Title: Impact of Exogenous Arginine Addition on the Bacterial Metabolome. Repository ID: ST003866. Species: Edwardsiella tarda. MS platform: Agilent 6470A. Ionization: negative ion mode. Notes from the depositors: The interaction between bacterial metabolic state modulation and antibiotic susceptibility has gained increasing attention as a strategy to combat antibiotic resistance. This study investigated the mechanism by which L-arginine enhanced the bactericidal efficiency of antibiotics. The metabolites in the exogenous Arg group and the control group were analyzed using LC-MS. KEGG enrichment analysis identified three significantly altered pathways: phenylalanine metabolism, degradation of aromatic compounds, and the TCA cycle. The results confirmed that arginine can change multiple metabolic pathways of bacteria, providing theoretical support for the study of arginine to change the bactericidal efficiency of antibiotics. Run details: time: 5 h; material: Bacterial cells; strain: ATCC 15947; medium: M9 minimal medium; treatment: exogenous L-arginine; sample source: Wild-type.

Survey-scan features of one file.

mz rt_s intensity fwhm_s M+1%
487.116 318 5.1e6 5 19
617.331 319 3.8e6 4 34
570.326 320 5.8e6 4 28
455.097 320 4.4e6 6 21
399.100 320 1.9e8 4 17
171.011 320 1.4e7 5 7
467.087 321 8.0e6 4 17
650.316 321 3.9e6 4 36
699.297 321 8.4e6 4 34
435.251 321 3.1e6 22 24
293.100 323 6.3e6 4 10
138.055 323 2.1e7 4 8
182.045 323 6.3e6 4 9
250.033 323 3.4e6 4 -
209.003 325 3.9e6 23 -
137.023 326 1.1e7 4 8
235.926 326 8.9e6 57 4
530.247 326 7.0e6 4 24
518.262 326 3.2e6 4 31
162.981 326 3.2e6 17 -
499.124 326 9.6e6 5 20
592.263 326 3.4e6 4 32
207.931 326 3.2e6 57 -
583.310 326 3.1e6 4 27
326.208 327 5.7e6 5 18
358.198 327 5.5e6 4 18
215.082 328 3.7e6 4 14
149.023 329 3.8e6 4 -
165.019 329 2.2e7 5 8
505.230 329 6.0e6 4 27
344.182 330 3.4e6 4 13
144.066 331 1.9e7 5 6
194.988 331 6.0e6 17 -
221.045 331 3.3e6 4 -
175.060 332 3.5e7 4 8
130.991 332 7.9e6 19 -
159.065 332 5.0e6 4 -
530.283 332 4.8e6 5 27
415.219 332 3.1e6 5 17
419.157 332 1.6e7 4 21
277.122 332 5.6e6 4 11
328.224 332 3.1e6 6 17
121.028 333 3.5e8 2 0
226.994 333 7.7e6 24 6
359.124 333 3.5e6 4 22
121.028 334 4.4e8 4 0
122.032 334 3.5e7 4 3
241.010 334 6.6e6 23 -
371.229 334 3.1e6 6 20
129.055 335 2.0e8 3 7
178.050 335 9.1e6 5 9
372.214 335 4.6e6 7 18
175.039 335 3.3e6 5 -
340.224 335 7.8e6 4 18
384.143 335 5.4e6 4 17
357.214 335 3.7e6 5 19
197.042 336 1.5e7 5 7
400.174 336 1.2e7 4 17
486.256 336 6.6e6 4 26
255.052 336 6.2e6 6 12
368.147 336 4.3e6 4 16
224.056 336 3.1e6 4 -
281.100 336 3.1e6 4 -
383.159 337 7.7e6 6 14
722.337 337 4.4e6 4 38
186.113 337 8.3e6 4 8
157.050 337 8.0e6 4 -
163.039 338 4.4e7 5 11
135.044 338 7.5e6 4 -
225.007 338 4.2e6 5 -
358.198 338 1.3e7 4 18
231.027 338 7.4e6 5 10
167.034 338 6.4e6 4 -
342.239 338 5.6e6 6 16
250.994 338 4.4e6 12 -
299.015 338 3.2e6 28 -
371.147 339 5.0e6 5 14
354.132 340 3.2e6 6 15
149.023 341 1.7e7 5 8
172.097 341 7.3e6 5 8
443.287 341 4.2e6 5 25
217.011 341 3.1e6 5 -
168.989 341 4.7e7 5 3
558.314 342 2.5e7 4 29
212.979 342 2.5e7 5 4
329.124 342 4.8e6 4 19
280.952 342 3.7e6 4 -
580.296 342 3.6e6 4 29
257.005 342 3.2e6 36 -
672.336 342 3.2e6 4 39
197.081 343 2.0e7 4 10
173.081 343 1.4e7 4 9
153.091 343 1.3e7 4 8
265.069 343 5.7e6 4 -
235.061 343 4.6e6 4 -
392.182 343 4.0e6 5 24
340.187 343 3.2e6 6 -
273.017 344 7.9e6 17 8
299.078 344 6.2e6 4 14
179.034 344 4.3e6 5 -
317.004 344 3.8e6 65 -
157.086 344 9.6e6 4 9
131.070 345 3.4e7 5 6
199.058 345 4.0e6 4 -
165.055 346 4.8e7 4 10
233.043 346 6.5e6 4 -
119.049 346 5.3e6 4 -
147.044 346 3.5e6 4 -
183.066 346 7.1e7 4 10
139.075 346 1.4e7 4 8
251.053 346 6.2e6 4 -
144.922 346 3.5e6 43 -
274.995 346 3.4e6 48 -
255.026 346 3.1e6 28 -
144.044 347 2.7e7 4 10
283.083 347 1.2e7 4 15
273.035 347 4.6e6 4 -
359.124 347 3.4e6 4 -
567.351 347 3.3e6 4 31
349.011 347 3.8e6 49 -
259.001 348 1.2e7 18 7
170.986 348 4.1e6 32 -
301.010 348 3.8e6 44 -
518.618 349 1.2e7 9 42
453.308 349 3.2e6 4 22
171.065 350 2.4e7 4 8
221.946 350 1.7e7 78 -
244.985 350 1.2e7 8 5
127.075 350 6.2e6 4 -
230.082 350 5.5e6 4 -
182.987 350 5.1e6 13 -
570.351 350 4.8e6 4 29
280.952 350 4.3e6 4 -
286.994 350 3.9e6 57 -
180.988 350 1.4e7 8 -
168.102 351 1.1e7 4 9
230.988 352 4.4e6 11 -
323.013 353 9.0e6 26 -
193.050 353 6.9e6 5 -
289.010 353 3.7e6 42 -
225.061 353 3.3e6 4 -
138.019 353 6.0e7 5 7
187.097 354 6.9e7 4 10
241.073 354 3.2e7 4 13
209.079 354 2.2e7 4 11
276.991 354 9.5e6 13 -
309.060 354 5.7e6 4 17
277.066 354 4.1e6 4 -
125.096 354 3.4e6 4 -
116.927 355 5.1e7 143 -
291.007 355 1.2e7 21 9
192.988 355 8.6e6 14 -
117.927 355 6.8e6 143 -
173.081 355 6.2e6 4 -
305.022 355 5.3e6 24 -
319.001 355 5.3e6 42 -
333.017 355 4.2e6 34 -
334.995 355 3.4e6 65 -
381.017 355 3.1e6 55 -
231.004 355 3.1e6 23 -
239.089 355 9.1e6 4 10
186.113 355 7.5e6 5 -
254.101 355 5.1e6 5 -
214.993 355 3.6e6 36 -
248.979 355 3.4e6 5 -
271.001 355 3.3e6 32 -
171.102 356 7.6e7 4 11
203.128 356 6.4e6 4 -
271.116 356 5.4e6 4 -
220.984 356 3.3e6 39 -
116.049 356 2.2e7 4 9
178.050 356 1.0e7 4 7
351.008 356 5.7e6 35 11
189.016 356 4.2e6 4 -
671.399 356 3.5e6 4 34
144.066 357 3.6e7 4 7
188.071 357 5.3e6 4 -
337.029 357 4.4e6 26 -
212.054 357 3.8e6 4 -
227.074 357 3.7e6 4 -
321.016 357 3.5e6 41 -
214.144 358 1.2e7 4 13
183.004 359 1.2e7 4 -
247.000 359 5.6e6 30 -
218.987 359 3.4e6 18 -
228.989 359 4.8e6 16 -
224.995 359 3.7e6 23 -
245.002 359 3.5e6 21 -
179.034 361 5.5e6 4 -
137.023 361 1.6e8 4 8
297.037 361 4.9e6 3 -
281.946 361 4.3e6 4 -
272.997 361 3.6e6 33 -
298.943 362 1.9e8 4 5
205.011 362 1.1e7 4 11
302.984 362 4.2e6 5 -
368.998 362 5.2e6 39 -
279.006 362 4.3e6 27 -
336.992 362 4.0e6 42 -
367.002 362 3.9e6 57 -
